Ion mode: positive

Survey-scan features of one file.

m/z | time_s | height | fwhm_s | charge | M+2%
436.252 | 726 | 3.1e1 | 5 | - | -
489.132 | 726 | 1.2e1 | 6 | - | -
111.984 | 727 | 1.3e1 | 5 | - | -
579.254 | 728 | 4.5e1 | 10 | - | -
597.261 | 728 | 2.2e1 | 4 | - | -
100.017 | 728 | 1.3e1 | 5 | - | -
518.292 | 728 | 5.9e1 | 7 | - | -
141.986 | 728 | 1.6e1 | 5 | - | -
513.267 | 728 | 1.3e1 | 5 | - | -
456.245 | 728 | 1.2e1 | 6 | - | -
158.003 | 729 | 1.9e1 | 4 | - | -
499.323 | 729 | 1.9e1 | 4 | - | -
158.961 | 730 | 5.2e1 | 23 | - | -
154.969 | 731 | 1.6e1 | 6 | - | -
145.952 | 732 | 1.9e1 | 6 | - | -
297.130 | 732 | 1.8e1 | 5 | - | -
101.074 | 732 | 1.4e1 | 7 | - | -
598.238 | 733 | 1.7e1 | 4 | - | -
161.101 | 733 | 1.2e1 | 4 | - | -
165.984 | 733 | 1.5e1 | 5 | - | -
141.968 | 734 | 3.8e1 | 7 | - | -
184.985 | 734 | 3.2e1 | 4 | - | -
513.260 | 734 | 1.6e1 | 4 | - | -
480.269 | 735 | 4.1e1 | 8 | - | -
112.519 | 735 | 2.1e1 | 23 | - | -
143.960 | 736 | 3.7e1 | 5 | - | -
115.968 | 737 | 2.4e1 | 25 | - | -
434.204 | 737 | 1.1e1 | 5 | - | -
415.195 | 738 | 2.6e1 | 8 | - | -
336.254 | 738 | 1.6e1 | 3 | - | -
416.201 | 738 | 1.2e1 | 3 | - | -
137.966 | 739 | 1.2e1 | 6 | - | -
145.953 | 740 | 1.8e1 | 5 | - | -
100.016 | 740 | 1.3e1 | 10 | - | -
117.964 | 740 | 1.2e1 | 4 | - | -
110.022 | 741 | 3.0e1 | 40 | - | -
117.969 | 741 | 1.2e1 | 6 | - | -
143.963 | 742 | 3.9e1 | 19 | - | -
100.512 | 742 | 4.5e1 | 51 | - | -
112.520 | 743 | 1.6e1 | 4 | - | -
